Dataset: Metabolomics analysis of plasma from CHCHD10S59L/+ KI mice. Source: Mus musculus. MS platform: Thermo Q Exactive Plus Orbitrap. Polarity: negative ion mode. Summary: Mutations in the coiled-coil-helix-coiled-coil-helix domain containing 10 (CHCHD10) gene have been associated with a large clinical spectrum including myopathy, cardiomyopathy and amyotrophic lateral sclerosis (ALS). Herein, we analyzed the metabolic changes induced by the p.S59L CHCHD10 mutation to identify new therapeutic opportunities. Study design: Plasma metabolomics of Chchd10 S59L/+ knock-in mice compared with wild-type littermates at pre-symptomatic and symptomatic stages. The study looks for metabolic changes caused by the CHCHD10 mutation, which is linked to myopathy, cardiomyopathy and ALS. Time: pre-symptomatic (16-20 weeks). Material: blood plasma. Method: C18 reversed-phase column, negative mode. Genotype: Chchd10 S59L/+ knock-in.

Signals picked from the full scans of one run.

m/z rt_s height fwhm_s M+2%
259.119 608 4.2e5 4 -
270.172 608 3.4e5 4 -
200.092 608 2.1e5 8 -
118.926 609 3.5e5 6 -
623.419 609 1.8e5 3 -
117.918 609 6.1e5 10 -
251.129 609 2.5e5 3 -
282.172 610 2.7e5 4 -
185.081 610 2.2e5 6 -
428.227 611 2.4e5 4 -
221.059 612 2.4e5 4 -
311.151 612 2.0e5 4 -
241.108 612 7.7e5 4 -
466.222 612 1.6e5 3 -
321.183 612 1.6e5 3 -
100.925 613 2.0e5 95 -
325.214 613 4.4e5 4 -
316.214 613 1.7e5 8 -
228.124 613 1.6e5 12 -
238.145 613 1.6e5 3 -
589.435 613 2.4e5 2 -
245.140 614 6.0e5 4 -
291.122 614 5.2e5 4 -
118.926 614 3.3e5 1 -
117.924 614 2.2e5 34 -
259.155 614 2.9e5 3 -
211.097 614 2.8e5 6 -
239.090 614 3.3e5 3 -
512.206 614 1.9e5 3 -
118.926 615 3.8e5 4 -
288.161 615 2.1e5 3 -
414.097 615 1.6e5 4 -
285.135 616 5.9e5 4 -
247.065 616 4.1e5 5 -
214.108 616 1.8e5 11 -
269.046 616 2.3e5 3 -
295.117 616 3.1e5 4 -
309.219 617 7.4e5 3 -
132.922 617 7.0e5 49 -
114.933 617 6.7e5 30 -
313.178 617 4.4e5 10 -
372.214 617 3.2e5 3 -
366.063 617 2.4e5 3 -
286.101 617 2.1e5 3 -
453.298 617 2.1e5 2 -
447.199 617 2.0e5 3 -
536.371 617 1.7e5 3 -
492.079 617 1.7e5 4 -
310.107 617 1.5e5 3 -
326.071 617 9.0e5 3 13
475.280 617 6.5e5 2 -
248.127 617 6.1e5 3 -
284.104 617 6.1e5 3 -
450.248 617 4.9e5 2 -
472.230 617 3.5e5 3 -
61.987 617 3.4e5 53 -
425.217 617 2.1e5 3 -
262.122 617 2.0e5 3 -
430.108 618 4.7e5 4 -
313.120 618 2.3e5 3 -
543.268 618 1.9e5 2 -
232.127 618 1.7e5 6 -
285.066 618 6.5e5 3 -
423.213 618 4.0e5 4 -
310.098 618 3.9e5 3 -
371.068 618 2.1e5 4 -
466.213 618 1.7e5 2 -
421.041 618 1.6e5 4 -
183.102 618 6.4e5 4 -
139.112 618 4.8e5 3 -
424.091 618 3.8e5 3 -
323.021 618 2.0e5 3 -
498.096 618 1.8e5 3 -
145.050 618 7.7e5 24 -
356.103 618 6.4e5 3 -
353.054 618 3.2e5 3 -
413.267 618 3.0e5 4 -
316.115 618 1.9e5 3 -
352.092 618 1.5e5 3 -
359.071 619 4.6e5 4 -
299.112 619 2.1e5 5 -
126.904 619 2.0e5 35 -
346.036 619 1.8e5 4 -
257.159 619 2.8e5 42 -
258.171 619 2.3e5 5 -
419.186 619 1.8e5 4 -
321.183 620 2.0e5 3 -
96.959 620 2.1e5 20 -
118.926 620 3.4e5 4 -
241.106 620 2.9e5 3 -
329.161 620 1.7e5 8 -
399.203 620 1.6e5 24 -
215.010 621 1.6e5 73 -
291.122 621 6.5e5 4 -
334.012 621 3.2e5 7 -
389.183 621 3.0e5 4 -
253.145 621 3.0e5 4 -
257.140 621 4.1e5 5 -
440.277 622 3.2e5 3 -
425.267 622 3.2e5 3 -
343.213 622 2.1e5 14 -
433.030 622 2.6e5 4 -
491.058 623 6.3e5 4 -
242.140 623 4.6e5 42 -
226.122 623 3.9e5 3 -
373.056 623 3.7e5 3 -
351.071 623 3.6e5 5 -
497.075 623 3.5e5 4 -
324.144 623 3.3e5 6 -
271.156 623 2.9e5 8 -
671.185 623 2.2e5 3 -
557.201 623 1.8e5 2 -
325.050 623 1.7e5 2 -
423.071 623 1.1e6 4 -
166.087 623 4.5e5 3 -
609.215 623 4.0e5 2 -
531.198 623 3.4e5 3 36
309.087 623 3.3e5 2 -
370.224 623 2.1e5 5 -
419.059 623 1.9e5 4 -
182.118 623 1.8e5 3 -
234.075 623 1.5e5 2 -
473.239 623 9.0e5 3 -
118.926 623 3.8e5 4 -
367.224 623 2.5e5 5 -
237.081 623 2.5e5 12 -
283.084 623 1.9e5 4 -
441.044 623 1.5e5 4 -
157.086 623 3.4e5 3 -
355.083 623 3.1e5 3 -
603.197 623 2.4e5 2 -
385.235 623 1.9e5 3 -
371.055 623 1.7e5 3 -
362.104 624 9.2e5 5 -
357.240 624 6.4e5 3 -
401.266 624 1.8e5 5 -
253.106 624 1.6e5 3 -
433.293 624 2.4e5 3 -
377.074 624 1.8e5 5 -
169.086 624 2.9e5 4 -
405.207 624 1.9e5 4 -
215.092 624 1.6e5 9 -
496.100 624 2.6e5 3 -
363.105 624 1.6e5 5 -
295.117 625 2.9e5 6 -
244.119 625 2.0e5 3 -
273.135 625 6.7e5 4 -
385.224 625 2.8e5 11 -
242.176 626 3.7e5 4 -
141.091 626 2.7e5 4 -
207.012 626 5.2e5 12 -
227.129 626 5.8e5 8 -
414.097 627 7.1e5 3 30
363.019 627 1.9e5 6 -
259.119 627 4.2e5 4 -
118.926 627 3.7e5 8 -
241.108 627 2.3e5 5 -
313.128 627 2.2e5 3 -
268.117 627 2.1e5 3 -
323.109 628 2.7e5 3 -
255.122 628 5.7e5 4 -
365.198 629 2.9e5 10 -
263.129 629 2.4e5 3 -
239.048 629 2.3e5 3 -
357.193 629 1.7e5 4 -
385.235 629 3.4e5 4 -
211.097 629 2.8e5 4 -
296.187 629 1.7e5 7 -
299.151 629 4.3e5 4 -
389.222 629 1.6e5 3 -
485.197 629 2.3e5 4 -
157.011 630 2.7e5 166 -
407.217 630 1.1e6 3 16
475.205 630 3.1e5 3 -
253.099 630 1.8e5 3 -
197.118 631 4.8e5 5 -
289.166 631 2.9e5 3 -
261.171 632 7.3e5 3 -
239.090 632 1.7e5 5 -
301.039 632 2.8e5 3 -
325.166 633 2.3e5 4 -
411.251 633 2.2e5 8 -
266.989 633 2.1e5 3 -
360.240 633 1.7e5 3 -
364.136 633 2.7e5 3 -
185.118 633 2.6e5 5 -
372.240 633 2.1e5 3 -
179.107 634 2.7e5 3 -
421.188 634 2.4e5 3 -
403.198 634 2.2e5 8 -
257.140 634 5.4e5 7 -
213.113 634 6.1e5 4 6
272.151 634 1.6e5 4 -
117.918 635 7.4e5 25 -
271.156 635 3.1e5 4 -
170.118 635 1.8e5 7 -
118.926 635 4.0e5 3 -
100.925 635 4.0e5 9 -
132.922 635 7.9e5 13 -
214.108 635 3.8e5 6 -
305.138 635 3.7e5 4 -
169.086 635 2.5e5 4 -
366.241 635 2.3e5 3 -
114.989 635 2.0e5 6 -
341.198 635 1.8e5 8 -
277.067 635 1.7e5 15 -
117.918 635 8.6e5 2 -
75.007 635 7.0e5 31 -
413.267 635 5.8e5 3 -
438.231 635 4.6e5 4 -
273.135 635 3.6e5 4 -
132.867 635 2.9e5 31 -
301.123 635 2.5e5 5 -
225.132 635 2.1e5 9 -
441.171 636 7.0e5 4 -
614.332 636 6.0e5 8 -
589.390 636 3.6e5 3 -
110.975 636 2.1e5 4 -
165.978 636 1.7e5 5 -
114.933 636 8.1e5 23 -
132.942 636 4.1e5 5 -
61.987 636 3.8e5 2 -
101.023 636 3.2e5 171 -
453.191 636 2.6e5 5 -
141.091 636 1.9e5 4 -
159.102 636 5.8e5 10 -
100.932 636 5.2e5 2 -
503.215 636 2.6e5 3 -
128.949 637 6.3e5 6 -
119.034 637 5.7e5 77 -
257.176 637 4.9e5 3 -
185.081 637 3.3e5 4 -
104.953 637 2.7e5 55 -
259.119 637 2.6e5 4 -
415.282 637 1.9e5 3 -
331.177 637 1.6e5 4 -
245.013 637 3.2e5 4 -
239.078 637 2.4e5 18 -
132.981 637 1.6e5 5 -
308.224 637 4.8e5 3 -
327.193 637 2.1e5 6 -
166.924 637 1.9e5 24 -
211.097 637 1.6e5 3 -
397.187 637 1.6e5 6 -
164.071 638 2.8e5 5 -
612.317 638 2.8e5 8 -
136.891 638 1.9e5 11 -
252.161 638 1.6e5 4 -
134.864 638 1.6e5 15 -
326.234 638 7.2e5 3 -
241.145 638 6.4e5 3 -
146.960 638 5.9e5 58 -
407.218 638 3.1e5 3 -
267.144 638 1.8e5 39 -
381.192 638 1.6e5 11 -
208.061 638 5.2e5 4 -
199.134 638 3.0e5 7 -
388.235 638 2.8e5 8 -
276.050 638 1.6e5 3 -
164.927 638 5.1e5 180 -
146.938 638 3.4e5 62 -
225.113 638 2.6e5 11 -
383.209 639 2.2e5 16 -
313.166 639 1.7e5 6 -
299.151 639 3.5e5 4 -
537.222 639 1.7e5 4 -
200.129 639 5.6e5 3 -
153.019 640 2.6e5 7 -
341.245 640 2.6e5 3 -
259.156 641 2.3e5 4 -
309.133 641 6.4e5 4 -
118.926 641 3.3e5 2 -
377.120 641 1.8e5 3 -
346.235 641 2.7e5 4 -
240.161 642 1.7e5 3 -
225.074 642 6.0e5 3 -
538.351 642 1.8e5 4 -
299.046 642 1.7e5 3 -
316.213 642 1.6e5 3 -
213.982 643 3.5e5 6 -
235.074 643 1.7e5 3 -
211.059 643 5.2e5 9 -
348.955 643 2.1e5 5 -
276.092 643 1.7e5 6 -
333.136 643 3.0e5 58 -
305.063 643 2.5e5 3 -
185.118 643 2.4e5 3 -
113.096 643 1.7e5 3 -
293.063 643 1.7e5 3 -
146.960 644 5.3e5 6 -
364.227 644 1.9e5 4 -
199.097 644 1.6e5 6 -
241.106 644 3.8e5 3 -
280.967 645 1.9e5 6 -
285.171 645 3.2e5 4 -
207.102 645 1.8e5 4 -
253.145 645 6.4e5 3 -
209.118 645 3.3e5 3 -
337.037 646 2.8e5 3 -
373.086 646 7.9e5 4 -
367.213 646 4.0e5 14 -
435.057 646 2.6e5 3 -
453.248 646 2.1e5 2 -
197.118 646 8.2e5 3 -
299.082 646 8.1e5 3 -
367.069 646 5.6e5 3 -
308.224 646 4.6e5 3 -
118.926 646 4.2e5 5 -
441.074 646 3.6e5 3 -
475.230 646 2.7e5 3 -
295.070 646 1.8e5 4 -
315.055 646 1.7e5 3 -
310.203 647 9.2e5 4 -
393.229 647 2.1e5 5 -
458.186 647 1.7e5 4 -
271.156 647 3.7e5 5 -
269.176 647 1.9e5 3 -
226.145 647 1.7e5 5 -
322.048 647 1.7e5 10 -
326.234 647 5.5e5 3 -
362.211 647 1.9e5 4 -
311.177 648 2.9e5 3 -
362.173 648 2.6e5 2 -
245.140 648 2.5e5 8 -
221.082 648 2.4e5 5 -
287.151 649 7.6e5 4 -
321.044 649 9.1e5 10 -
309.133 649 2.0e5 4 -
371.256 649 5.3e5 3 -
190.948 650 2.6e5 6 -
313.166 650 5.3e5 4 -
256.192 651 5.8e5 4 -
214.087 651 4.5e5 3 -
188.951 651 3.8e5 6 -
359.154 651 2.0e5 3 -
417.214 652 2.4e5 7 -
118.926 652 3.3e5 2 -
285.182 652 3.2e5 3 -
273.135 652 1.6e5 5 -
267.122 652 2.9e5 3 -
256.939 652 2.3e5 6 -
331.177 652 1.8e5 4 -
299.149 652 1.6e5 4 -
409.224 653 2.3e5 7 -
180.102 653 7.1e5 4 -
259.155 653 2.3e5 8 -
248.091 653 1.5e5 4 -
209.118 654 1.8e5 5 -
389.198 654 1.5e5 22 -
201.149 655 8.6e5 3 -
303.182 655 1.7e5 4 -
317.099 655 2.0e5 3 -
249.111 656 7.5e5 3 -
255.124 656 7.1e5 3 -
469.202 656 4.9e5 6 -
193.087 656 4.1e5 4 -
183.139 656 4.0e5 3 -
373.227 656 2.3e5 6 35
349.003 656 4.6e5 9 -
540.367 656 2.0e5 3 -
391.214 656 7.1e5 4 -
243.124 656 4.5e5 3 -
333.105 656 2.3e5 3 -
319.153 657 3.2e5 3 -
257.176 657 1.7e5 6 -
109.985 657 8.9e5 3 -
213.113 657 5.7e5 4 -
379.110 657 4.6e5 4 -
343.061 657 4.2e5 3 -
228.160 657 3.9e5 4 -
118.926 657 3.8e5 2 -
243.135 657 2.7e5 3 -
241.108 657 2.1e5 6 -
382.095 657 2.0e5 3 -
447.098 657 2.0e5 4 -
509.260 657 1.6e5 2 -
264.159 657 1.1e6 3 42
311.123 657 1.1e6 4 17
446.139 657 9.1e5 4 -
372.135 657 8.0e5 3 -
177.092 657 4.1e5 3 -
326.129 657 4.0e5 4 -
371.105 657 2.5e5 3 -
508.301 657 2.4e5 3 -
302.132 657 1.9e5 3 -
576.098 657 1.5e5 4 -
507.342 657 6.3e5 3 -
225.150 657 3.2e5 4 -
195.102 657 2.3e5 3 -
441.298 657 2.1e5 2 -
485.360 657 1.9e5 2 -
498.356 657 1.8e5 3 -
368.123 657 1.7e5 3 -
300.135 658 6.3e5 4 -
278.153 658 3.1e5 2 -
575.330 658 2.8e5 3 -
514.127 658 2.5e5 4 -
294.133 658 1.8e5 3 -
342.102 658 8.7e5 3 -
440.122 658 5.2e5 4 -
